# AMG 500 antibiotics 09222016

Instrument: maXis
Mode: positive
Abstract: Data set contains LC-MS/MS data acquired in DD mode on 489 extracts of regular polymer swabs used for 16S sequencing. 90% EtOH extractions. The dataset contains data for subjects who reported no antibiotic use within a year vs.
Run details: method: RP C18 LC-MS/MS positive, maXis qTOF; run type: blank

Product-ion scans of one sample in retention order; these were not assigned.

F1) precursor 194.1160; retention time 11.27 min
89.057 (9), 107.049 (10), 124.070 (11), 132.972 (10), 133.084 (11), 134.971 (6), 135.043 (29), 147.963 (9), 167.984 (9), 170.971 (7), 171.946 (14), 171.970 (11), 175.977 (15), 177.101 (7), 177.973 (8), 188.953 (7), 189.869 (10), 194.116 (100)

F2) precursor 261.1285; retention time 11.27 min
144.039 (5), 157.973 (10), 166.985 (11), 178.922 (6), 179.987 (6), 184.954 (6), 193.984 (7), 213.973 (5), 217.920 (15), 229.958 (11), 249.099 (7), 259.113 (15), 261.129 (100)

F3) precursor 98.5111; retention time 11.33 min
86.006 (5), 87.004 (44), 87.072 (5), 88.002 (5), 95.010 (6), 96.009 (100), 97.008 (5)

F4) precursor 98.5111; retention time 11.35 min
86.005 (11), 87.004 (66), 90.947 (13), 95.004 (5), 96.008 (100)

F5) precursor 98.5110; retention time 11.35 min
87.003 (44), 96.008 (100), 97.008 (5)

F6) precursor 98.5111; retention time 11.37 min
86.006 (6), 87.003 (48), 95.010 (4), 96.008 (100)

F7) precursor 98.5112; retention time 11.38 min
87.003 (72), 91.998 (4), 96.008 (100), 96.101 (4), 97.007 (5)

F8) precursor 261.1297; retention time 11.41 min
133.098 (6), 159.963 (8), 164.978 (15), 201.872 (8), 261.128 (100)

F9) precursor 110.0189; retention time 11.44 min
87.004 (95), 87.078 (5), 96.008 (100), 97.008 (18), 99.015 (30), 105.014 (68), 105.104 (4), 106.015 (18), 110.019 (10)

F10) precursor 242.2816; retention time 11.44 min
127.975 (9), 180.034 (10), 183.170 (13), 195.115 (13), 195.917 (8), 196.970 (16), 219.978 (11), 242.280 (100)

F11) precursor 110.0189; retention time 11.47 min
77.999 (4), 87.003 (79), 95.010 (8), 96.009 (100), 99.011 (11), 99.946 (10), 105.013 (15), 107.010 (5), 108.017 (5)

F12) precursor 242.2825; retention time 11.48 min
85.100 (15), 115.955 (7), 151.111 (4), 212.919 (7), 242.280 (100)

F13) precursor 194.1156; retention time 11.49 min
107.047 (12), 133.100 (9), 135.025 (14), 135.045 (30), 161.965 (9), 170.920 (10), 194.116 (100)

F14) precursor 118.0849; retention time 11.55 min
92.048 (11), 94.937 (5), 100.073 (10), 113.967 (10), 118.086 (100)

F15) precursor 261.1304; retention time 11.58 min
143.042 (100), 202.042 (63)

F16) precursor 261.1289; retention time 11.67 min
161.134 (9), 236.878 (12), 245.898 (10), 261.127 (100)

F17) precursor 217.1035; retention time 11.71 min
86.057 (14), 144.080 (8), 152.813 (10), 161.117 (11), 217.104 (100)

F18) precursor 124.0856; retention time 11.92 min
123.091 (13), 124.086 (100)

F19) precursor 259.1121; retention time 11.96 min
116.063 (8), 169.089 (7), 201.109 (9), 221.858 (11), 257.259 (11), 259.111 (100)

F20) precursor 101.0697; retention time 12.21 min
100.107 (5), 101.070 (100)

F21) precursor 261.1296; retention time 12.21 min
95.082 (10), 138.103 (10), 220.771 (6), 261.133 (100)

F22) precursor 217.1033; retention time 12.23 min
90.979 (15), 142.122 (8), 162.986 (7), 176.105 (11), 217.104 (100)

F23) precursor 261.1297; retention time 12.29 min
80.948 (5), 158.942 (3), 236.885 (7), 248.871 (10), 259.117 (6), 261.127 (100)

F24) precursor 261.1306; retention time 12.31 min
108.054 (7), 132.064 (7), 224.870 (9), 231.902 (5), 243.891 (4), 259.230 (9), 261.130 (100)

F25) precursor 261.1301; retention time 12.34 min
180.902 (17), 233.915 (5), 254.893 (6), 259.120 (5), 261.129 (100)

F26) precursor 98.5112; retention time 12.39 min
78.001 (15), 87.007 (13), 96.009 (100), 97.006 (14)

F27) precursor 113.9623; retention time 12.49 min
90.946 (85), 107.959 (23), 108.010 (65), 108.957 (100), 113.961 (76)

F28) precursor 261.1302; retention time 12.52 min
125.059 (9), 149.935 (6), 198.089 (11), 204.948 (7), 205.039 (5), 226.893 (12), 231.244 (7), 231.977 (10), 236.880 (7), 249.910 (9), 251.858 (7), 254.890 (7), 261.132 (100)

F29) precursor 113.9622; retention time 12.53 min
75.944 (5), 85.026 (4), 87.093 (4), 89.948 (7), 90.946 (51), 100.942 (11), 108.957 (38), 113.962 (100)

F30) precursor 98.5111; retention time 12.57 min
77.999 (5), 87.004 (51), 95.011 (7), 96.009 (100), 97.006 (7)
